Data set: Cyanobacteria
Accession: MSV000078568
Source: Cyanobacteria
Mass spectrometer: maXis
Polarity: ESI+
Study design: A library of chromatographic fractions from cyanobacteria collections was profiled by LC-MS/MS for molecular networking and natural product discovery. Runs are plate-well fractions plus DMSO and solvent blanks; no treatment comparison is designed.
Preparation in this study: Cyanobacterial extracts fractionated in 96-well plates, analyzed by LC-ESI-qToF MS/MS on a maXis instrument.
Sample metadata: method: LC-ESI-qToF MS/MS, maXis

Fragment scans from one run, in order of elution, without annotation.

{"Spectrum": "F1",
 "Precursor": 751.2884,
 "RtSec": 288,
 "mz": [333.203, 443.239, 331.185, 383.220, 334.205, 444.245, 384.219, 313.172, 287.160, 332.190, 336.247, 301.218, 315.188, 323.195, 445.247, 207.093, 309.198, 443.299],
 "abundance": [100, 62, 58, 54, 42, 30, 25, 25, 15, 11, 9, 9, 9, 8, 7, 6, 6, 6]}

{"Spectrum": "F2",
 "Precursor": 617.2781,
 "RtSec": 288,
 "mz": [331.184, 333.203, 207.100, 332.187, 229.082, 309.201, 310.207, 313.174, 334.207, 217.081, 315.191, 257.118, 230.081, 247.124, 272.056, 263.165, 316.203, 494.239],
 "abundance": [100, 67, 34, 24, 23, 19, 16, 15, 14, 12, 9, 9, 9, 8, 7, 7, 7, 7]}

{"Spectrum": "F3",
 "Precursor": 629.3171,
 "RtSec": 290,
 "mz": [569.418, 301.214, 570.417, 341.210, 283.206, 251.201, 255.211, 269.209, 147.117, 197.128, 155.108, 201.161, 284.210, 185.128, 302.221, 551.410, 189.120, 359.221],
 "abundance": [100, 96, 68, 67, 62, 55, 46, 37, 35, 35, 33, 30, 30, 28, 28, 26, 25, 25]}

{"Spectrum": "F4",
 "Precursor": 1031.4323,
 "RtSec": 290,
 "mz": [611.383, 325.168, 751.435, 746.420, 211.065, 745.416, 229.075, 511.271, 331.184, 571.294, 307.161, 479.269, 612.381, 247.085, 343.183, 631.313, 399.186, 212.067],
 "abundance": [100, 79, 71, 70, 69, 63, 56, 46, 45, 37, 34, 34, 31, 30, 26, 19, 19, 19]}

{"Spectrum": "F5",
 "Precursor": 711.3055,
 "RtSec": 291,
 "mz": [291.193, 292.196, 443.239, 383.219, 444.243, 289.153, 323.199, 293.198, 384.223],
 "abundance": [100, 22, 22, 9, 4, 4, 4, 3, 2]}

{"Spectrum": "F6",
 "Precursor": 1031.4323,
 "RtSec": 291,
 "mz": [751.436, 211.064, 331.184, 325.168, 611.379, 745.422, 479.264, 229.075, 343.178, 612.386, 307.155, 511.267, 571.293, 217.082, 667.382, 383.171, 746.417, 313.172],
 "abundance": [100, 96, 66, 61, 59, 56, 53, 51, 46, 45, 44, 41, 39, 37, 32, 31, 31, 30]}

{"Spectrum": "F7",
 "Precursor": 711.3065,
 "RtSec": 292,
 "mz": [291.193, 292.196, 443.240, 383.219, 444.241, 293.197, 323.197],
 "abundance": [100, 19, 19, 10, 4, 3, 3]}

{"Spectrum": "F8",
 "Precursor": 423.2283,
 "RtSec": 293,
 "mz": [405.297, 301.215, 302.221, 387.292, 155.107, 189.164, 406.303, 159.117, 283.205, 175.147, 251.202, 133.102, 135.117, 241.157, 145.101, 185.134, 163.111, 362.238],
 "abundance": [100, 95, 92, 88, 78, 56, 52, 48, 48, 46, 42, 41, 39, 39, 37, 37, 35, 35]}

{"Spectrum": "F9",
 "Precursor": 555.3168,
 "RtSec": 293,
 "mz": [291.193, 251.201, 269.210, 233.186, 292.199, 149.100, 442.322, 223.207, 141.089, 253.206, 111.116, 153.124, 145.106, 155.108, 267.195, 346.194, 423.319, 315.216],
 "abundance": [100, 37, 20, 14, 11, 10, 9, 9, 9, 9, 8, 8, 7, 7, 7, 7, 7, 7]}

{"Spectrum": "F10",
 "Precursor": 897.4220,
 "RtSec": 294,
 "mz": [325.169, 211.064, 611.382, 307.158, 229.074, 479.267, 343.177, 383.172, 331.184, 247.085, 612.384, 308.161, 480.275, 326.172, 241.074, 617.397, 384.177, 575.354],
 "abundance": [100, 62, 59, 58, 52, 46, 32, 30, 27, 24, 24, 21, 16, 14, 13, 12, 11, 11]}

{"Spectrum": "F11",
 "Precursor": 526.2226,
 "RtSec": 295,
 "mz": [397.137, 390.240, 239.035, 322.116, 508.212, 309.203, 279.211, 406.151, 316.112, 378.115, 409.335, 431.254, 147.120, 259.286, 274.107, 385.183, 467.160, 143.946],
 "abundance": [100, 95, 63, 53, 47, 47, 45, 44, 42, 41, 41, 41, 40, 38, 38, 38, 38, 37]}

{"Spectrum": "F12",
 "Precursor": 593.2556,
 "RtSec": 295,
 "mz": [309.204, 207.099, 310.207, 208.103, 307.157],
 "abundance": [100, 42, 13, 5, 2]}

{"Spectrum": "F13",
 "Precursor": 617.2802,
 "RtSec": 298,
 "mz": [331.186, 333.204, 229.081, 309.204, 207.101, 332.188, 315.193, 230.086, 313.175, 334.205, 217.082, 247.133, 287.161, 310.206, 206.124, 204.109, 208.103, 314.179],
 "abundance": [100, 69, 43, 40, 23, 20, 17, 10, 9, 9, 9, 8, 7, 4, 4, 4, 3, 3]}

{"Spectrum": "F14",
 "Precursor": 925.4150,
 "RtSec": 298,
 "mz": [639.379, 331.185, 229.081, 313.176, 922.007, 640.385, 355.185, 641.397, 357.146, 349.166, 217.081, 211.063, 923.011, 307.159, 612.384, 353.166, 503.269, 245.077],
 "abundance": [100, 58, 52, 42, 39, 33, 29, 22, 20, 20, 20, 18, 15, 13, 11, 11, 11, 10]}

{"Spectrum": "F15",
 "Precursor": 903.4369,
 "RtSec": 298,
 "mz": [331.186, 617.400, 313.176, 332.189, 229.081, 217.081, 618.405, 314.179, 230.083, 307.155, 325.172, 619.406, 612.388, 329.161, 615.378, 343.182, 211.062, 308.160],
 "abundance": [100, 64, 33, 31, 30, 18, 14, 9, 6, 6, 4, 4, 4, 4, 4, 3, 3, 3]}

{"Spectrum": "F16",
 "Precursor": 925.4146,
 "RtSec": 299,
 "mz": [922.010, 639.381, 923.004, 641.396, 313.171, 343.179, 217.080, 527.339, 640.382, 331.186, 643.367, 355.189, 229.076, 357.151, 223.061, 349.174, 372.195, 247.061],
 "abundance": [100, 49, 37, 27, 21, 18, 17, 17, 17, 17, 17, 16, 16, 16, 15, 12, 12, 12]}

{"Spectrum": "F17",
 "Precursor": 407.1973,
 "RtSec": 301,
 "mz": [237.182, 405.262, 229.078, 331.185, 313.166, 347.149, 374.663, 193.084, 343.186, 405.230, 312.010, 251.095, 237.095, 257.047, 327.251, 180.901, 163.983, 344.221],
 "abundance": [100, 45, 32, 32, 29, 29, 25, 24, 24, 23, 23, 21, 20, 19, 19, 19, 18, 18]}

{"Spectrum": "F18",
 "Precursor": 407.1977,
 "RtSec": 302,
 "mz": [193.081, 237.178, 405.261, 333.745, 315.143, 229.077, 166.984, 265.056, 206.135, 189.083, 219.957, 224.056, 204.114, 234.083, 137.131, 331.244, 191.147, 266.218],
 "abundance": [100, 93, 72, 63, 59, 58, 57, 50, 50, 46, 46, 46, 45, 45, 44, 44, 43, 43]}

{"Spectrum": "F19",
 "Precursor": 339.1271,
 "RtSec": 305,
 "mz": [158.045, 323.207, 337.248, 337.109, 289.210, 336.255, 337.321, 258.297, 226.162, 229.081, 291.212, 248.904, 269.153, 235.153, 307.126, 313.883, 256.888, 313.200],
 "abundance": [100, 87, 61, 60, 54, 48, 43, 39, 37, 37, 35, 34, 34, 33, 32, 32, 30, 30]}

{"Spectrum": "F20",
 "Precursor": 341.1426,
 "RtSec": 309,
 "mz": [339.248, 277.179, 323.198, 339.192, 324.197, 305.051, 193.125, 211.151, 265.180, 181.097, 233.116, 278.181, 173.108, 215.149, 137.060, 236.064, 159.112, 160.070],
 "abundance": [100, 53, 33, 17, 11, 10, 10, 9, 9, 9, 8, 8, 8, 8, 8, 8, 8, 8]}

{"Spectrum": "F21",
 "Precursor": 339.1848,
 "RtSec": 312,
 "mz": [277.184, 319.180, 137.061, 309.194, 206.113, 278.189, 324.202, 245.089, 298.205, 317.128, 261.122, 228.127, 337.262, 137.129, 189.122, 279.148, 157.095, 160.058],
 "abundance": [100, 40, 38, 38, 36, 35, 35, 34, 34, 34, 33, 31, 31, 31, 30, 30, 29, 29]}

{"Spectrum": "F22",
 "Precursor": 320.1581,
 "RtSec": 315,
 "mz": [157.103, 206.128, 277.182, 145.102, 230.126, 239.171, 243.287, 318.211, 118.075, 300.207, 131.089, 126.101, 183.117, 290.194, 282.190, 222.161, 86.916, 223.126],
 "abundance": [100, 98, 79, 74, 71, 71, 69, 67, 65, 61, 60, 55, 54, 53, 51, 49, 48, 47]}

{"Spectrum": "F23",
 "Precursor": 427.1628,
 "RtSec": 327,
 "mz": [367.225, 368.231, 385.234, 271.107, 326.240, 386.251, 219.105, 98.059, 366.207, 170.084, 246.158, 220.028, 385.191, 182.977, 302.177, 144.066, 163.108, 294.242],
 "abundance": [100, 14, 13, 11, 10, 10, 10, 9, 9, 8, 8, 8, 8, 8, 8, 7, 7, 7]}

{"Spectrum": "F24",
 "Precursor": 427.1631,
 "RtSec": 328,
 "mz": [367.223, 368.227, 385.236, 401.378, 246.131, 331.187, 424.179, 323.156, 367.274, 216.259, 228.103, 83.982, 315.186, 386.246, 130.041, 409.265, 96.108, 189.154],
 "abundance": [100, 53, 9, 8, 7, 6, 5, 5, 5, 5, 5, 5, 5, 5, 5, 5, 5, 5]}

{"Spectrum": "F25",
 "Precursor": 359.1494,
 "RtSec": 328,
 "mz": [191.067, 357.199, 231.099, 340.205, 189.133, 278.184, 192.072, 135.118, 187.148, 119.091, 232.145, 139.034, 251.069, 114.977, 265.241, 281.240, 173.094, 261.144],
 "abundance": [100, 22, 12, 10, 9, 9, 9, 9, 9, 9, 9, 8, 8, 8, 8, 8, 7, 7]}

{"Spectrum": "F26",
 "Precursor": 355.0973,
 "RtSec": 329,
 "mz": [191.067, 159.115, 195.104, 188.067, 299.202, 190.103, 184.993, 189.086, 98.071, 175.035, 131.087, 275.090, 192.075, 234.120, 269.190, 213.128, 127.831, 133.102],
 "abundance": [100, 14, 11, 11, 10, 10, 9, 9, 9, 9, 8, 8, 8, 8, 8, 8, 8, 8]}

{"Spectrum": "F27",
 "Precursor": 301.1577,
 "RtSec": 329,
 "mz": [299.201, 283.200, 117.070, 131.085, 265.197, 185.133, 173.131, 255.172, 171.115, 151.149, 97.103, 133.065, 285.217, 107.086, 119.086, 147.118, 187.144, 253.218],
 "abundance": [100, 97, 91, 82, 77, 61, 60, 58, 49, 48, 46, 43, 41, 40, 40, 40, 39, 39]}

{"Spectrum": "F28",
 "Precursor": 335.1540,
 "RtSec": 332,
 "mz": [206.127, 135.077, 207.134, 165.052, 234.157, 247.132, 299.212, 328.191, 125.100, 327.243, 137.887, 238.055, 236.210, 167.035, 253.219, 123.041, 201.863, 136.084],
 "abundance": [100, 30, 23, 15, 14, 13, 11, 10, 10, 9, 9, 9, 9, 9, 9, 9, 8, 8]}

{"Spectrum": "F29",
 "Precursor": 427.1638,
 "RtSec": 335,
 "mz": [367.225, 368.227, 307.204, 369.230, 325.209],
 "abundance": [100, 30, 7, 4, 2]}

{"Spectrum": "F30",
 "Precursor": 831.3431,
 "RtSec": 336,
 "mz": [427.244, 367.223, 428.247, 368.227, 307.202, 429.253, 369.229, 325.212, 308.200],
 "abundance": [100, 48, 19, 12, 8, 8, 4, 3, 3]}

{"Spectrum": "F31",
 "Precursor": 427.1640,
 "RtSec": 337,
 "mz": [367.225, 368.228, 307.203, 369.230],
 "abundance": [100, 34, 10, 4]}

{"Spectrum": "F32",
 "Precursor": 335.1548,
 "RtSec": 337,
 "mz": [206.127, 247.128, 135.078, 235.132, 207.131, 248.130, 163.111, 317.209, 309.242, 183.119, 249.148, 333.212, 159.066, 233.079, 153.021, 238.112, 221.129, 121.104],
 "abundance": [100, 52, 34, 19, 15, 14, 10, 9, 8, 8, 7, 7, 7, 7, 7, 7, 7, 7]}

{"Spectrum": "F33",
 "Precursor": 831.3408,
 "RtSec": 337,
 "mz": [427.245, 367.224, 428.248, 368.229, 307.205, 429.251, 369.232, 536.328],
 "abundance": [100, 59, 26, 16, 6, 5, 3, 2]}

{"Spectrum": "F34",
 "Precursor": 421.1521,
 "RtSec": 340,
 "mz": [285.219, 121.100, 161.134, 119.087, 123.112, 333.189, 334.188, 137.100, 259.180, 267.205, 383.189, 177.167, 419.201, 97.064, 121.062, 251.254, 341.187, 353.170],
 "abundance": [100, 58, 48, 45, 43, 31, 31, 31, 31, 31, 30, 30, 29, 28, 28, 28, 28, 28]}

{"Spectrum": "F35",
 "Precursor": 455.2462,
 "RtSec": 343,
 "mz": [376.255, 228.072, 166.097, 359.032, 439.753, 255.120, 380.121, 438.265, 247.086, 275.198, 195.031, 311.216, 367.231, 303.017, 339.271, 399.167, 317.918, 453.177],
 "abundance": [100, 81, 80, 73, 73, 72, 68, 66, 65, 65, 62, 62, 61, 59, 59, 58, 57, 57]}

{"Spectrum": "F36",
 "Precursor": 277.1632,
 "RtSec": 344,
 "mz": [137.131, 223.173, 95.085, 151.148, 151.113, 209.151, 145.101, 161.134, 121.102, 195.137, 191.146, 235.174, 173.130, 109.100, 123.117, 261.226, 275.199, 73.016],
 "abundance": [100, 68, 66, 62, 56, 47, 42, 41, 40, 40, 35, 35, 34, 32, 30, 29, 29, 28]}

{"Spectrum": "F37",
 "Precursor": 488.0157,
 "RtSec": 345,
 "mz": [486.112, 427.252, 367.223, 368.225, 429.247, 442.160, 98.999, 198.086, 139.032, 321.177, 193.074, 312.122, 452.137, 117.030, 132.077, 230.897, 333.297, 135.118],
 "abundance": [100, 30, 26, 24, 22, 21, 16, 14, 14, 14, 13, 13, 13, 13, 13, 13, 13, 12]}

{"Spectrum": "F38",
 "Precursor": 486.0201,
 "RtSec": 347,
 "mz": [427.245, 367.224, 428.253, 368.231, 461.225, 145.101, 145.060, 470.300, 217.091, 287.201, 425.232, 214.078, 332.172, 469.308, 108.080, 390.114, 320.261, 411.011],
 "abundance": [100, 85, 37, 28, 18, 17, 16, 15, 14, 13, 13, 13, 12, 12, 12, 12, 11, 11]}

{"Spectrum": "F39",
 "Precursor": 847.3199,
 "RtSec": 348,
 "mz": [443.221, 367.223, 427.241, 444.224, 445.224, 428.247, 384.245, 381.200, 383.202, 474.117, 368.228, 443.339, 514.234, 147.866, 333.072, 369.236, 439.161, 185.139],
 "abundance": [100, 76, 67, 37, 28, 28, 19, 18, 15, 14, 12, 11, 10, 10, 9, 9, 9, 9]}

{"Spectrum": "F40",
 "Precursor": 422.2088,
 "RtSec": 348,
 "mz": [285.221, 267.211, 286.226, 161.133, 345.243, 367.224, 133.100, 227.180, 123.116, 346.247, 147.114, 173.134, 201.160, 188.156, 215.143, 121.105, 229.157, 91.055],
 "abundance": [100, 24, 23, 22, 21, 15, 14, 14, 12, 12, 11, 11, 11, 11, 11, 10, 10, 10]}

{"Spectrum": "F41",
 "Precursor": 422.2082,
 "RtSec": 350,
 "mz": [285.221, 345.242, 267.210, 286.224, 367.223, 227.179, 169.104, 189.164, 159.115, 175.112, 225.163, 175.148, 187.146, 157.101, 173.130, 135.115, 241.195, 203.142],
 "abundance": [100, 22, 15, 13, 13, 7, 7, 7, 7, 7, 6, 6, 6, 6, 6, 5, 5, 5]}

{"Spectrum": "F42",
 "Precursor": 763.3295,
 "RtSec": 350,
 "mz": [427.245, 367.226, 428.249, 368.227, 361.237, 429.259, 359.215, 369.234, 360.231, 357.184, 667.493, 307.200, 153.090, 171.118, 367.281, 668.013, 271.143, 587.312],
 "abundance": [100, 95, 18, 14, 8, 8, 6, 6, 4, 4, 3, 3, 3, 3, 3, 3, 3, 3]}

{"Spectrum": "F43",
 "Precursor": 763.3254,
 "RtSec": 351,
 "mz": [427.244, 367.224, 428.244, 368.222, 429.257, 343.219, 359.217, 307.201, 369.243, 357.204, 361.237, 361.179, 761.340, 308.209, 367.815, 561.242, 360.256, 212.155],
 "abundance": [100, 74, 34, 29, 18, 11, 9, 8, 7, 7, 7, 6, 6, 6, 6, 6, 6, 5]}

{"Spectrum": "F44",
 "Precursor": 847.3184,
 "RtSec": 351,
 "mz": [427.245, 367.225, 443.221, 383.209, 444.246, 368.224, 444.218, 428.251, 270.986, 384.241, 363.194, 444.121, 445.215, 445.305, 344.223, 430.282, 527.802, 540.121],
 "abundance": [100, 66, 60, 31, 20, 17, 17, 16, 10, 10, 10, 9, 9, 9, 9, 8, 8, 8]}

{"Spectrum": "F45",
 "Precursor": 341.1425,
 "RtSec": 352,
 "mz": [339.192, 267.210, 285.221, 303.231, 135.118, 189.129, 325.214, 145.103, 211.148, 277.209, 297.229, 286.227, 240.247, 266.127, 171.122, 123.083, 247.105, 163.113],
 "abundance": [100, 33, 32, 26, 25, 23, 19, 18, 17, 16, 15, 14, 14, 13, 13, 12, 12, 12]}

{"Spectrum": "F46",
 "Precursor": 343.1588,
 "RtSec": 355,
 "mz": [325.214, 341.206, 231.136, 285.221, 163.069, 143.081, 257.227, 286.220, 229.153, 117.071, 271.174, 173.132, 299.211, 197.133, 323.201, 143.161, 183.114, 187.110],
 "abundance": [100, 91, 53, 40, 34, 33, 28, 28, 27, 25, 24, 23, 23, 22, 22, 21, 21, 21]}

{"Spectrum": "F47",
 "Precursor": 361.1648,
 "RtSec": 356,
 "mz": [231.097, 359.217, 341.203, 163.075, 226.949, 230.129, 231.138, 336.904, 218.095, 168.078, 239.900, 199.152, 244.117, 177.124, 193.085, 328.292, 302.093, 144.089],
 "abundance": [100, 97, 47, 44, 41, 37, 32, 29, 28, 28, 28, 27, 27, 26, 26, 25, 24, 24]}

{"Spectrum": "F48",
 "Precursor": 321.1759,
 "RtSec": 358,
 "mz": [319.226, 301.216, 140.034, 139.111, 177.163, 131.085, 117.071, 276.200, 111.116, 303.231, 145.106, 161.096, 255.190, 199.183, 302.219, 107.049, 135.089, 142.082],
 "abundance": [100, 52, 44, 30, 27, 26, 25, 25, 25, 24, 22, 22, 18, 18, 18, 17, 17, 17]}

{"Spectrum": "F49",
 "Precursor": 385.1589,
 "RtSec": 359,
 "mz": [257.116, 297.145, 365.210, 383.216, 216.114, 175.073, 258.112, 205.156, 176.039, 95.046, 220.104, 368.262, 326.222, 166.953, 195.171, 241.083, 298.146, 273.145],
 "abundance": [100, 88, 87, 76, 69, 67, 56, 48, 46, 42, 41, 41, 40, 38, 38, 38, 38, 37]}

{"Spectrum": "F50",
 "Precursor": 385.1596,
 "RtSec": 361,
 "mz": [257.114, 383.219, 365.204, 325.208, 216.110, 131.077, 245.113, 177.087, 177.142, 345.262, 219.069, 159.122, 296.201, 178.129, 213.127, 355.220, 175.071, 205.051],
 "abundance": [100, 39, 34, 29, 24, 23, 23, 22, 22, 22, 21, 20, 20, 20, 19, 19, 19, 19]}

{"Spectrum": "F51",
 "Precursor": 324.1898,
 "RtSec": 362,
 "mz": [144.065, 98.059, 133.102, 159.119, 235.071, 119.087, 116.079, 129.067, 142.883, 157.098, 179.067, 249.045, 285.279, 117.065, 205.099, 321.242, 161.094, 111.116],
 "abundance": [100, 16, 11, 10, 7, 7, 6, 6, 6, 6, 6, 6, 6, 6, 6, 6, 6, 6]}

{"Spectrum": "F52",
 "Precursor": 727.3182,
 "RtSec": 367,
 "mz": [361.242, 725.421, 375.176, 369.237, 505.317, 330.188, 444.227, 210.042, 242.082, 141.050, 301.145, 430.213, 396.905, 255.175, 259.116, 438.262, 531.251, 593.401],
 "abundance": [100, 95, 83, 76, 72, 71, 70, 69, 67, 66, 66, 66, 64, 61, 61, 61, 60, 60]}

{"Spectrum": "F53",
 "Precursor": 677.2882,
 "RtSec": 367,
 "mz": [359.219, 439.311, 275.149, 257.139, 543.292, 457.318, 362.299, 263.132, 443.276, 435.238, 440.308, 131.089, 185.101, 445.294, 471.299, 152.080, 259.113, 337.234],
 "abundance": [100, 59, 51, 46, 42, 37, 36, 35, 35, 32, 32, 31, 29, 28, 27, 26, 26, 26]}

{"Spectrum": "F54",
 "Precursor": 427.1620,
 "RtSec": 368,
 "mz": [367.224, 368.223, 171.121, 369.237, 135.046, 227.115, 145.018, 241.067, 400.330, 112.989, 331.136, 194.052, 424.272, 166.984, 208.140, 360.218, 382.208, 107.086],
 "abundance": [100, 28, 19, 12, 11, 10, 10, 10, 10, 9, 9, 9, 9, 8, 8, 8, 8, 8]}

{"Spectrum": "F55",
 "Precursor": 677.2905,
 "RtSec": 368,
 "mz": [359.217, 361.235, 275.152, 360.220, 337.242, 459.236, 461.258, 476.332, 543.294, 439.303, 239.129, 341.202, 445.283, 457.318, 470.306, 258.153, 191.064, 362.310],
 "abundance": [100, 56, 51, 50, 35, 32, 31, 30, 29, 29, 28, 28, 28, 27, 27, 25, 24, 24]}

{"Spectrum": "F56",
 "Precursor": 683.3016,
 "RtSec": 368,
 "mz": [239.133, 371.160, 257.141, 679.486, 345.242, 275.158, 439.309, 457.318, 69.923, 189.193, 426.227, 223.171, 346.239, 347.194, 158.060, 346.301, 149.094, 299.171],
 "abundance": [100, 83, 73, 67, 65, 58, 55, 52, 47, 46, 44, 42, 42, 42, 41, 39, 37, 37]}

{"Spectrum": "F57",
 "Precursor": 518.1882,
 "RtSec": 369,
 "mz": [486.259, 426.239, 487.264, 275.154, 257.146, 283.206, 302.217, 280.169, 329.255, 439.309, 316.170, 343.186, 457.319, 203.107, 294.187, 301.218, 255.210, 207.096],
 "abundance": [100, 51, 32, 22, 21, 18, 14, 13, 12, 12, 11, 11, 11, 10, 10, 10, 10, 10]}

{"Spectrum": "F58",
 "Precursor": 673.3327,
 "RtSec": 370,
 "mz": [359.219, 337.234, 191.067, 360.221, 361.227, 338.241, 459.227, 375.216, 257.110, 341.204, 180.073, 227.069, 235.132, 357.185, 363.251, 177.084, 149.095, 245.110],
 "abundance": [100, 29, 21, 19, 12, 9, 8, 7, 6, 6, 6, 5, 5, 5, 5, 5, 5, 4]}

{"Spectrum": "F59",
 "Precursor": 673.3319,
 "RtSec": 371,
 "mz": [359.217, 191.067, 337.237, 360.222, 245.112, 257.114, 338.232, 246.119, 235.130, 357.184, 361.229, 192.071, 445.296, 561.284, 341.212, 358.173, 199.180, 461.285],
 "abundance": [100, 36, 25, 22, 14, 11, 9, 8, 7, 6, 6, 6, 6, 6, 5, 5, 5, 5]}

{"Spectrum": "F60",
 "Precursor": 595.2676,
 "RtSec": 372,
 "mz": [353.201, 257.107, 509.253, 439.275, 319.218, 239.098, 593.472, 283.211, 121.100, 213.130, 223.102, 399.325, 573.824, 158.084, 332.183, 211.171, 243.120, 395.197],
 "abundance": [100, 81, 51, 50, 44, 40, 32, 32, 31, 31, 28, 27, 27, 26, 25, 25, 25, 25]}
